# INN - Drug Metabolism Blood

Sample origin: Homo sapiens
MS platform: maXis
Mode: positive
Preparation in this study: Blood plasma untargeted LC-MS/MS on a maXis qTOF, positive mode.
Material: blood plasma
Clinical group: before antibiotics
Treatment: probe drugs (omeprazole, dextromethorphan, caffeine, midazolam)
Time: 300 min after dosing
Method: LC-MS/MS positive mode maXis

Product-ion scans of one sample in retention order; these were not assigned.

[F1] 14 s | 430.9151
82.943|64
90.977|152
96.921|305
98.919|138
112.897|245
134.019|126
157.038|71
158.966|386
176.938|67
184.095|105
185.098|71
191.040|214
191.075|67
201.082|150
207.015|76
224.823|90
226.951|1000
227.965|119
232.899|162
234.896|531
240.968|126
257.068|79
260.816|64
260.842|69
273.079|74
278.885|60
289.943|93
290.854|69
295.931|74
295.998|131
296.094|64
304.909|71
305.003|95
310.937|62
387.128|64
415.007|60

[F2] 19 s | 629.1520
315.080|115
337.063|1000
338.067|120
339.066|30
629.152|68

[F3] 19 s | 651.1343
160.062|32
215.101|37
257.072|28
269.049|33
315.082|1000
316.085|245
317.068|32
335.015|32
356.028|27
357.030|28
359.000|32
359.043|541
360.045|48
381.018|32
403.013|25
648.142|46
649.109|31
651.129|302

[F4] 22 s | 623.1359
225.053|63
243.064|71
251.030|30
261.074|36
267.942|26
269.045|68
270.920|27
274.931|33
287.053|175
291.944|33
305.066|67
331.048|1000
331.955|86
332.049|153
333.042|37
335.040|53
349.057|133
349.959|29
393.971|63
413.973|30
415.974|39
455.985|30
456.988|26
457.981|25
475.993|42
477.988|127
540.010|188
558.020|74
623.138|455

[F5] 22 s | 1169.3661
293.099|1000
294.102|135
295.104|28
585.186|108
586.194|32
877.275|26

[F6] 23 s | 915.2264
207.042|28
287.057|50
293.104|49
305.067|21
315.078|68
331.050|1000
332.000|21
332.048|38
333.050|88
337.064|89
349.052|35
623.135|889
624.136|266
625.128|65
627.126|35
629.155|77

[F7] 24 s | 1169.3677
160.061|32
293.099|1000
294.103|141
585.191|143
586.193|43
877.272|35

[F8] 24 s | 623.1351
225.050|41
243.069|56
266.928|28
269.042|29
274.932|30
287.054|169
287.946|28
289.949|43
305.065|82
331.047|1000
332.049|129
332.946|29
333.049|52
349.055|166
393.976|32
413.980|34
455.992|37
477.987|80
540.004|195
541.018|46
558.004|30
559.023|42
623.133|460

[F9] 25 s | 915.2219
225.057|31
287.058|56
293.098|81
305.064|27
315.082|55
331.050|767
332.056|93
333.052|27
337.061|80
349.064|33
623.133|1000
624.141|340
625.144|50
629.150|57

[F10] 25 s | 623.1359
225.054|106
228.911|41
229.925|36
248.984|51
251.029|47
270.042|39
287.056|138
289.940|50
305.067|85
309.956|28
315.076|31
331.046|1000
331.955|58
332.047|121
349.058|45
351.956|45
393.966|39
394.969|42
413.976|67
415.979|34
455.990|95
477.988|68
540.007|274
541.006|42
558.012|73
623.133|343

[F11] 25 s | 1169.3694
160.065|24
293.100|1000
294.103|119
295.105|24
585.192|168
586.189|35

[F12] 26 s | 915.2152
225.053|36
287.056|112
288.056|33
293.103|101
305.070|41
315.083|43
331.049|697
332.048|83
333.052|85
335.040|38
337.062|104
623.133|1000
624.139|212
625.135|64
627.134|33
645.131|37

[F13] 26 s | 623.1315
181.068|81
225.060|49
247.939|46
248.984|48
251.031|47
267.943|76
269.046|164
269.943|40
285.963|38
287.056|153
289.946|50
290.927|76
305.071|69
311.948|43
331.046|1000
331.950|87
332.048|206
333.045|64
349.058|104
393.971|121
411.989|50
413.974|38
415.974|37
475.990|52
477.982|87
540.005|320
541.015|51
558.014|93
623.138|626

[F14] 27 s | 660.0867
281.017|76
293.115|71
294.092|69
315.080|1000
316.081|79
437.079|52
460.758|79
470.041|57
575.090|52
598.221|57

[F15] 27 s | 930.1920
160.060|80
276.148|41
291.023|36
293.099|1000
294.099|74
294.218|22
295.111|26
296.282|22
297.111|21
315.078|291
316.080|67
353.031|52
631.831|27
635.053|21
637.081|40
638.099|207
639.103|119
641.106|45
644.171|26
645.083|38
645.128|28
661.088|29
666.085|47
667.104|78
673.107|22
683.048|32
684.050|24
695.109|34
928.427|31
930.183|20

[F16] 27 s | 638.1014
132.067|121
155.118|30
160.024|50
160.060|335
161.065|150
293.065|80
293.101|1000
294.096|113
294.121|115
295.108|42
348.029|47
349.018|111
635.124|37

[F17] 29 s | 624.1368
331.047|195
332.047|33
337.064|24
349.058|21
475.992|21
540.008|51
622.029|1000
624.137|33

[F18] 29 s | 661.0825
205.127|51
306.992|42
315.082|1000
315.731|61
316.014|33
316.090|62
318.082|45
337.071|29
340.999|23
353.981|65
363.956|33
370.993|57
381.035|45
382.056|46
394.051|26
427.004|41
484.047|26
528.055|46
622.029|39
661.082|472

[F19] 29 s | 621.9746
203.106|37
243.068|50
245.931|39
267.941|35
269.044|82
287.056|110
287.949|39
288.063|56
289.947|44
291.941|72
305.061|68
309.955|54
329.955|34
331.004|40
331.049|1000
332.049|168
349.054|69
352.943|36
353.961|48
373.958|48
413.977|35
415.972|89
455.984|37
476.012|33
477.010|37
477.992|110
478.992|43
540.004|235
541.018|41
542.031|33
558.016|92

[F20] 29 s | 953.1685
132.066|57
160.055|86
293.098|402
294.107|57
294.155|68
315.083|1000
316.081|261
332.058|46
647.095|70
658.068|59
660.032|37
660.063|88
661.081|873
662.083|286
663.096|250
664.537|55
667.096|66
719.969|66
874.220|68

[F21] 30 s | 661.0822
308.976|45
315.045|90
315.081|1000
316.086|83
317.087|38
318.320|40
318.783|30
368.009|47
368.967|53
387.007|32
470.029|40
484.124|43
488.051|37
528.041|67
541.104|32
546.063|94
558.924|50
622.046|55
661.076|429

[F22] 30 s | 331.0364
136.006|69
172.034|85
179.054|105
181.066|79
195.052|121
199.954|111
200.077|98
207.048|256
208.018|52
217.048|92
217.088|72
225.014|108
225.054|56
226.056|180
231.069|164
243.067|328
244.067|102
245.057|131
245.083|161
251.034|82
261.075|118
269.046|354
271.047|85
287.056|1000
305.066|567

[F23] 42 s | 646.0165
216.053|45
257.080|87
273.954|77
276.930|54
320.075|52
353.027|334
359.043|47
371.039|121
496.042|69
499.820|77
518.982|57
541.061|49
546.910|45
547.526|89
585.983|99
602.039|47
644.009|1000

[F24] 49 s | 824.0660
203.057|288
221.065|72
441.131|110
448.741|63
472.867|75
559.929|72
609.493|91
624.051|100
640.894|56
643.871|75
643.938|60
644.012|1000
645.019|75
690.996|201
697.248|103
716.384|113
761.002|85
799.794|69

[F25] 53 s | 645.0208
308.826|658
337.069|658
422.896|605
450.848|605
461.018|868
464.992|658
470.920|1000
485.894|763
508.875|684
524.717|684
529.933|684
530.968|684
532.944|605
602.853|447
619.951|474

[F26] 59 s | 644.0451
257.144|1000
287.249|258
327.874|394
403.013|409
453.102|349
454.994|394
472.890|349
504.777|379
514.780|652
524.837|288
529.942|379
555.953|288
581.882|440
584.794|258

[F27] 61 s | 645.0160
420.816|974
432.818|474
475.983|763
480.451|632
621.837|1000
622.027|684

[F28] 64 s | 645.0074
278.970|301
410.964|301
416.744|291
437.048|184
438.846|243
460.797|155
478.928|282
482.880|204
497.003|311
524.881|223
546.516|214
566.862|388
630.736|233
645.013|1000

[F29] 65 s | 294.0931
86.061|84
114.053|67
132.068|521
160.062|1000
161.064|273
219.997|41
272.946|48
273.034|79

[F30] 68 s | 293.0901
88.037|85
132.068|280
160.061|1000
161.063|64
234.032|67
240.987|75
243.922|77
291.168|139

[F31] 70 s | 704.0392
84.913|50
133.981|78
338.920|61
432.779|101
460.843|113
468.812|38
478.944|68
484.840|83
536.832|78
567.373|57
581.810|57
602.731|54
609.821|54
616.825|45
630.958|87
644.007|1000
645.009|186
645.497|50
671.733|54

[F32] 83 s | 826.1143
132.988|67
167.944|62
178.209|83
188.071|113
203.052|44
205.096|152
249.062|256
409.188|74
411.995|37
437.902|53
532.926|46
540.001|44
550.986|53
614.875|60
617.148|55
622.028|1000
622.903|44
623.026|65
624.027|55
643.961|60
644.007|127
644.990|51
645.030|53
660.963|42
671.872|46
689.987|44
706.940|67
714.830|44
723.047|39
729.416|48
739.972|39
764.842|37

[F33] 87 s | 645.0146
249.060|150
370.248|159
462.874|230
476.690|478
532.733|186
539.816|212
541.926|195
636.656|186
645.018|1000

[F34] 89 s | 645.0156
210.055|411
288.924|233
294.187|233
416.932|315
436.788|383
571.961|370
602.025|301
642.761|329
645.023|1000

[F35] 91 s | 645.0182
368.835|588
458.835|980
459.418|588
460.906|824
480.822|333
480.857|431
502.728|392
554.919|372
642.484|1000
645.014|725

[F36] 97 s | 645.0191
420.863|466
434.855|397
500.858|466
516.948|260
534.828|384
556.882|288
560.933|575
580.914|836
601.927|315
604.677|356
645.011|1000

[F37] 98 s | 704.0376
85.082|58
312.987|71
561.000|67
642.797|35
643.957|114
644.010|1000
644.932|58
645.002|175
645.793|58
646.127|31
647.023|50

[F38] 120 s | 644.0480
175.037|744
344.978|487
416.907|769
426.775|513
475.835|769
546.316|436
573.776|1000
628.769|744

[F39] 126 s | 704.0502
80.950|99
211.098|105
320.956|96
515.772|49
515.874|71
540.254|114
560.754|80
581.046|111
599.078|65
621.292|83
625.176|68
643.966|210
644.019|1000
645.020|383
646.007|111
658.730|96

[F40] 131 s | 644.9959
187.109|659
209.981|446
370.885|510
387.940|510
491.100|340
498.921|404
500.398|553
525.918|638
538.897|532
570.974|468
572.850|489
626.988|893
644.998|1000
